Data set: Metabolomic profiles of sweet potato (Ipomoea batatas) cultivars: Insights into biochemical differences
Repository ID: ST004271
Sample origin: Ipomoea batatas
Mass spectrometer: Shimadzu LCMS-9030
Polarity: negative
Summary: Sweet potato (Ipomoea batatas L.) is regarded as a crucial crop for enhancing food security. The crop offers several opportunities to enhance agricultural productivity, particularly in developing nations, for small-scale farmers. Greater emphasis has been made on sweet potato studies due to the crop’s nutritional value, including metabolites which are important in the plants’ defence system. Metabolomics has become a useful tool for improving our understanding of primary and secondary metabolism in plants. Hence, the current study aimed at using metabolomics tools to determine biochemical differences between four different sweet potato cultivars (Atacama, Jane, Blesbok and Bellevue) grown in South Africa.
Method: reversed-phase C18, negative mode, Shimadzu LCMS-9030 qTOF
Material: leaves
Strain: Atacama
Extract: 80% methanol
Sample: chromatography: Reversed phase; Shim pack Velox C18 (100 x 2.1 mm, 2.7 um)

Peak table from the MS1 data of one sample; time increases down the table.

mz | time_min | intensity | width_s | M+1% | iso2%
379.0642 | 2.08 | 1.2e3 | 5 | - | -
405.0600 | 2.10 | 1.9e3 | 7 | - | -
377.0659 | 2.12 | 1.8e3 | 8 | - | -
339.0724 | 2.12 | 3.5e3 | 13 | - | -
443.0579 | 2.14 | 1.5e3 | 16 | - | -
531.1349 | 2.16 | 1.1e3 | 2 | - | -
349.0598 | 2.19 | 1.2e3 | 12 | - | -
407.0078 | 2.19 | 1.0e3 | 16 | - | -
433.0438 | 2.20 | 1.4e3 | 16 | - | -
727.1953 | 2.21 | 2.0e3 | 13 | - | -
376.0735 | 2.22 | 1.6e3 | 17 | - | -
179.0350 | 2.23 | 1.5e3 | 20 | - | -
437.0421 | 2.23 | 1.3e3 | 16 | - | -
421.0755 | 2.24 | 3.6e3 | 16 | 26 | -
452.0053 | 2.24 | 3.1e3 | 16 | - | -
451.0582 | 2.24 | 2.5e3 | 16 | - | -
729.1662 | 2.26 | 2.9e3 | 10 | 38 | -
411.0468 | 2.26 | 2.0e3 | 17 | - | -
337.0932 | 2.26 | 1.1e3 | 11 | - | -
173.0452 | 2.26 | 1.6e3 | 14 | - | -
442.9832 | 2.26 | 1.2e3 | 12 | - | -
746.1641 | 2.26 | 1.1e3 | 12 | - | -
441.9769 | 2.26 | 1.7e3 | 16 | - | -
191.0169 | 2.27 | 1.3e3 | 2 | - | -
709.1879 | 2.27 | 1.3e3 | 7 | - | -
453.0123 | 2.27 | 2.1e3 | 12 | 41 | -
661.1219 | 2.27 | 2.6e3 | 10 | - | -
708.1874 | 2.28 | 3.2e3 | 9 | - | -
745.1603 | 2.28 | 2.8e3 | 13 | - | -
477.9536 | 2.28 | 1.5e3 | 11 | - | -
356.0983 | 2.28 | 1.0e3 | 11 | - | -
208.0542 | 2.28 | 1.1e3 | 18 | - | -
211.0609 | 2.29 | 1.2e3 | 8 | - | -
479.9519 | 2.30 | 1.1e3 | 12 | - | -
739.1741 | 2.31 | 3.4e3 | 9 | - | -
415.0888 | 2.31 | 1.4e3 | 12 | - | -
473.0397 | 2.31 | 1.1e3 | 18 | - | -
677.1160 | 2.31 | 2.7e3 | 9 | 40 | -
469.0070 | 2.31 | 1.8e3 | 11 | - | -
258.9917 | 2.31 | 1.8e3 | 8 | - | -
287.0420 | 2.32 | 1.4e3 | 13 | - | -
384.9688 | 2.33 | 1.7e3 | 9 | - | -
438.0733 | 2.33 | 1.6e3 | 22 | - | -
467.0543 | 2.33 | 1.9e3 | 10 | - | -
761.1548 | 2.33 | 1.8e3 | 9 | - | -
740.1774 | 2.33 | 1.4e3 | 8 | - | -
593.0782 | 2.34 | 1.5e3 | 7 | - | -
678.1183 | 2.34 | 9.9e2 | 3 | - | -
468.0004 | 2.34 | 2.0e3 | 14 | - | -
427.0419 | 2.34 | 2.0e3 | 22 | - | -
383.9615 | 2.34 | 1.3e3 | 11 | - | -
403.1614 | 2.36 | 4.3e3 | 24 | - | -
423.0024 | 2.36 | 9.9e2 | 13 | - | -
391.0650 | 2.36 | 2.2e3 | 19 | - | -
375.0134 | 2.38 | 1.4e3 | 14 | - | -
459.0523 | 2.39 | 1.4e3 | 14 | - | -
404.1649 | 2.39 | 1.0e3 | 20 | - | -
299.0773 | 2.41 | 3.2e3 | 13 | - | -
367.0660 | 2.41 | 1.3e3 | 15 | - | -
327.0733 | 2.41 | 1.6e3 | 12 | - | -
511.1099 | 2.47 | 1.7e3 | 18 | - | -
705.1685 | 2.48 | 2.2e3 | 10 | - | -
153.0190 | 2.48 | 2.4e3 | 12 | - | -
175.0610 | 2.48 | 3.5e3 | 11 | - | -
465.1044 | 2.50 | 2.8e3 | 10 | - | -
332.0590 | 2.51 | 1.8e3 | 11 | - | -
241.1079 | 2.54 | 1.2e3 | 10 | - | -
389.0883 | 2.56 | 2.4e3 | 11 | 29 | -
298.8072 | 2.57 | 1.2e3 | 45 | - | -
343.0967 | 2.58 | 1.3e3 | 6 | - | -
399.0938 | 2.62 | 1.5e3 | 16 | - | -
293.1145 | 2.65 | 1.0e3 | 10 | - | -
207.9311 | 2.68 | 1.2e3 | 23 | - | -
190.9283 | 2.71 | 1.2e3 | 22 | - | -
344.1067 | 2.75 | 1.2e3 | 10 | - | -
126.9046 | 2.75 | 4.1e3 | 128 | - | -
385.1144 | 2.76 | 1.3e3 | 15 | - | -
411.0911 | 2.76 | 1.4e3 | 11 | - | -
112.9853 | 2.78 | 1.6e3 | 23 | - | -
325.0932 | 2.79 | 1.2e3 | 5 | - | -
174.9558 | 2.80 | 1.4e3 | 23 | - | -
193.0504 | 2.80 | 1.0e3 | 22 | - | -
409.0756 | 2.84 | 2.6e3 | 7 | - | -
531.1152 | 2.84 | 2.0e3 | 33 | - | -
516.1445 | 2.85 | 1.1e3 | 26 | - | -
278.9600 | 2.85 | 1.6e3 | 3 | - | -
323.9574 | 2.86 | 2.0e3 | 4 | - | -
305.8973 | 2.86 | 1.0e3 | 6 | - | -
503.1414 | 2.86 | 2.4e3 | 10 | - | -
303.9000 | 2.86 | 1.8e3 | 6 | - | -
308.9929 | 2.87 | 1.8e3 | 4 | - | -
447.9657 | 2.87 | 1.8e3 | 6 | 26 | 46
479.9769 | 2.87 | 2.7e3 | 4 | - | -
413.9938 | 2.87 | 1.3e3 | 4 | - | -
179.4690 | 2.88 | 1.1e3 | 4 | - | -
383.0355 | 2.88 | 1.2e3 | 6 | - | -
574.0431 | 2.88 | 1.0e3 | 6 | - | -
179.8816 | 2.89 | 1.0e3 | 12 | - | -
613.0062 | 2.89 | 9.8e2 | 3 | - | -
179.8330 | 2.89 | 1.0e3 | 12 | - | -
